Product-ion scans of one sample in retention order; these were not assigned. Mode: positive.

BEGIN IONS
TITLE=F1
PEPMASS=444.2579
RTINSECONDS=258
88.019 7
99.046 6
116.051 12
117.091 4
133.064 6
139.107 6
153.072 6
181.092 6
191.142 5
207.132 6
227.131 6
291.147 5
311.169 6
312.122 7
409.252 11
411.247 8
442.288 5
444.260 100
END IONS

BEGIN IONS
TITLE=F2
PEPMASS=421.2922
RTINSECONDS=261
89.057 16
123.041 10
139.048 8
177.116 12
205.078 9
250.158 8
261.188 8
295.222 8
302.115 8
323.311 8
326.187 9
361.233 11
377.027 8
403.277 12
419.204 18
419.243 10
419.277 45
421.291 100
END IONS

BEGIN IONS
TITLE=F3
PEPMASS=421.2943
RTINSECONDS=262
85.032 5
102.093 5
143.100 6
160.105 5
207.066 5
247.088 5
291.158 6
322.150 5
341.103 6
344.184 5
353.159 6
403.287 20
404.224 8
406.296 9
419.208 20
419.239 31
419.276 59
421.290 100
END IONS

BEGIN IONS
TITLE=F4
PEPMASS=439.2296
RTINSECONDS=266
107.048 8
140.112 6
157.126 8
195.091 6
211.099 6
227.124 8
249.153 10
270.137 6
279.209 6
312.128 8
393.087 7
401.254 6
407.244 6
417.132 6
435.176 6
437.214 10
437.276 15
439.233 100
END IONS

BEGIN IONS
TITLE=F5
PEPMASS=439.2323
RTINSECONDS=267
85.064 8
139.966 5
165.095 7
195.100 6
209.129 7
213.113 6
214.154 5
253.084 5
255.137 6
279.139 5
319.187 5
395.090 6
419.269 5
429.163 6
436.275 15
437.211 11
437.276 16
439.231 100
END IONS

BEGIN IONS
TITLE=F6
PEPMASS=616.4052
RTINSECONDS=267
227.132 31
227.926 39
229.923 31
232.922 49
245.935 65
247.931 41
285.951 42
311.947 32
331.955 43
349.959 35
351.961 36
393.970 71
413.972 65
455.984 46
475.990 65
540.004 100
558.012 32
613.306 42
END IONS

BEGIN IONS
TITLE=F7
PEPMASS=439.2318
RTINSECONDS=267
83.081 6
89.057 9
125.027 6
143.105 9
147.082 7
211.094 6
219.146 7
229.148 7
237.152 6
268.141 8
287.172 6
295.114 6
337.203 6
405.261 6
436.279 7
437.248 9
437.284 16
439.231 100
END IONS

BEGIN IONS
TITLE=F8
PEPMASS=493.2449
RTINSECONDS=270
89.059 7
123.080 7
133.087 7
164.102 7
167.101 11
177.129 9
249.113 8
285.176 7
307.186 7
337.168 8
366.875 7
423.054 8
447.186 10
470.465 10
475.300 9
477.296 8
491.296 43
493.239 100
END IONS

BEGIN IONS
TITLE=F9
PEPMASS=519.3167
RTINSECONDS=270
83.082 13
115.073 38
125.095 20
156.099 13
191.110 15
209.136 19
233.118 14
245.148 24
246.111 14
246.151 16
304.919 15
359.246 19
457.253 14
485.323 14
503.311 13
516.297 24
517.278 59
517.308 100
END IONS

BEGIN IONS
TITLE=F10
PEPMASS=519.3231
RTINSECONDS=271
107.083 14
133.086 9
139.065 8
145.103 9
149.094 9
167.058 10
201.138 8
213.072 9
221.132 12
231.123 9
350.652 8
375.248 11
437.167 8
483.262 10
501.325 10
504.326 8
517.307 48
519.328 100
END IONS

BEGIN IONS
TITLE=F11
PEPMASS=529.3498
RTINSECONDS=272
85.063 17
99.077 14
117.093 14
125.096 15
133.082 13
147.104 17
151.111 16
263.180 16
265.182 14
389.292 15
486.715 12
493.314 16
496.314 13
511.035 13
511.275 13
527.290 16
527.339 18
529.354 100
END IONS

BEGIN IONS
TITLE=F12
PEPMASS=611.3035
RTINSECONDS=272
91.059 11
125.098 12
133.084 13
175.114 11
198.136 20
224.139 11
225.075 11
351.192 23
411.676 11
429.213 17
465.688 12
479.112 11
481.271 12
608.349 18
609.283 19
609.350 31
609.714 13
611.304 100
END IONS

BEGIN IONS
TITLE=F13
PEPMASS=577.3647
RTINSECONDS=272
87.061 22
111.081 27
113.058 32
139.108 20
204.058 23
217.123 37
249.145 35
265.164 30
328.699 21
333.044 21
355.221 21
373.193 22
377.111 22
407.229 22
463.265 23
503.338 43
543.314 25
575.321 100
END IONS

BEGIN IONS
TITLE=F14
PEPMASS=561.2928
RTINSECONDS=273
89.055 34
103.074 39
117.088 54
133.087 95
151.086 50
157.087 57
164.091 42
175.132 35
183.095 58
209.083 34
227.128 79
249.156 40
401.215 46
480.662 38
525.275 53
541.377 52
559.277 55
559.321 100
END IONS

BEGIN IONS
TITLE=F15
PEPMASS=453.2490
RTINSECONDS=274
84.958 6
103.040 8
117.090 6
164.145 8
179.108 8
185.136 11
194.115 6
197.055 6
201.165 6
231.114 6
284.123 12
285.038 7
433.277 9
435.226 7
437.262 7
451.238 16
451.273 20
453.246 100
END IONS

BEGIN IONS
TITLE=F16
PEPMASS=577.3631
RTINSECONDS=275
89.056 30
115.074 32
133.085 24
147.111 21
153.089 18
165.090 26
184.074 23
225.110 18
227.124 20
231.141 23
233.160 19
245.133 21
355.175 19
379.230 18
415.234 20
505.269 19
574.319 23
575.324 100
END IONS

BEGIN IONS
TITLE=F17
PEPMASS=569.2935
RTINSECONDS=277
89.058 8
127.076 6
133.086 16
149.083 6
163.112 6
173.120 5
183.100 9
241.168 7
273.101 6
291.156 5
295.159 6
381.191 12
409.210 7
566.308 6
566.355 8
566.458 6
567.319 18
569.298 100
END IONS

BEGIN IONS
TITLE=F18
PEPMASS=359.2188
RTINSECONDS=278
99.079 6
125.093 10
136.115 11
173.136 8
195.033 10
211.992 7
221.071 7
223.178 9
241.195 7
255.125 7
324.201 8
327.672 7
338.066 10
343.270 13
357.168 15
357.197 12
357.264 13
359.221 100
END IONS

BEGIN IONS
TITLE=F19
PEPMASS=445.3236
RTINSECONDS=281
131.004 89
196.972 89
268.149 78
272.050 92
287.141 95
325.074 81
336.263 92
337.186 78
363.204 78
373.197 89
381.134 100
407.231 78
412.032 81
425.213 81
426.237 84
427.191 78
430.205 84
436.698 92
END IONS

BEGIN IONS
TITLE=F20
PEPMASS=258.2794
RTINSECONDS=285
90.090 19
97.058 8
109.097 11
111.113 6
147.040 6
151.122 5
158.977 4
175.115 8
186.105 10
189.068 7
201.165 5
213.077 8
213.123 5
221.066 6
227.075 6
228.031 6
239.200 9
258.282 100
END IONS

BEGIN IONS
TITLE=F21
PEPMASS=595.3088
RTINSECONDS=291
89.058 12
115.076 13
133.082 23
167.100 9
177.110 12
191.121 11
291.193 8
345.191 8
349.255 9
399.236 8
466.055 8
490.336 9
543.312 8
555.394 9
592.358 16
592.409 12
593.321 36
595.314 100
END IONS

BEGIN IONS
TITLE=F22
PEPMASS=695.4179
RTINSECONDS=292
89.059 17
125.096 15
133.087 11
171.098 12
177.102 16
184.072 28
222.024 11
227.128 11
228.146 11
229.152 13
390.229 11
411.275 11
644.837 11
692.381 17
693.345 14
693.381 30
693.421 16
695.416 100
END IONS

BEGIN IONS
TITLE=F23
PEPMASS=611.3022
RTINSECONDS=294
124.079 5
127.074 4
131.076 4
137.096 5
153.100 4
177.113 5
227.137 7
423.198 14
424.199 5
437.217 4
595.699 5
608.327 6
608.374 7
608.696 7
609.024 4
609.300 6
609.357 13
611.307 100
END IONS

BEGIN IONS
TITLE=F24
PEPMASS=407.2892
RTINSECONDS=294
136.036 9
142.047 9
190.129 16
195.137 13
224.124 9
228.922 9
229.165 10
237.966 10
239.077 13
296.160 13
310.102 10
349.114 10
370.315 9
371.289 9
372.205 12
405.232 13
405.264 20
407.290 100
END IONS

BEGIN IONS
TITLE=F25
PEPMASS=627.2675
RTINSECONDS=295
89.060 10
125.095 9
133.085 21
177.113 18
224.133 11
227.129 31
245.067 10
287.171 11
439.166 11
454.187 10
457.179 11
533.308 10
624.033 100
624.312 33
624.361 16
625.042 17
625.333 16
627.264 30
END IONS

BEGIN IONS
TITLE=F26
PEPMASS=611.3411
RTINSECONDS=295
89.060 58
129.087 38
133.088 53
173.114 35
207.139 44
217.126 42
265.835 35
320.173 36
349.179 36
366.138 37
423.211 41
559.366 37
591.361 46
608.328 40
609.279 41
609.315 100
609.367 67
609.681 35
END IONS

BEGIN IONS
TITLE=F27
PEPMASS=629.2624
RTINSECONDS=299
89.057 20
115.074 13
125.095 20
133.082 11
143.104 17
189.117 13
221.136 13
243.031 35
261.043 34
299.061 44
317.068 16
387.234 12
413.266 12
469.155 15
627.276 13
627.365 20
627.420 12
629.265 100
END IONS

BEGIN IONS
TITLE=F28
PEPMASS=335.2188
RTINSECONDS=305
105.070 8
147.116 4
156.087 4
159.122 5
164.041 4
184.188 4
189.170 7
192.094 4
238.123 4
269.099 4
302.112 4
306.151 4
313.109 4
316.169 5
317.201 4
333.171 7
333.205 7
335.220 100
END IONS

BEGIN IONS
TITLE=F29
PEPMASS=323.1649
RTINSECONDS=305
133.066 23
134.069 10
146.073 11
147.083 13
151.073 17
161.061 30
175.081 10
176.083 37
177.088 15
227.062 11
243.105 9
245.072 17
263.085 17
321.150 10
321.203 42
321.251 17
321.656 13
323.166 100
END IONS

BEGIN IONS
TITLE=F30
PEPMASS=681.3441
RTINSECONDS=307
89.058 14
117.094 6
124.081 10
133.087 9
173.115 9
397.244 9
465.271 9
494.228 7
519.998 6
538.275 7
629.183 7
643.406 7
651.386 6
677.398 8
678.429 9
679.343 16
679.456 100
681.345 59
END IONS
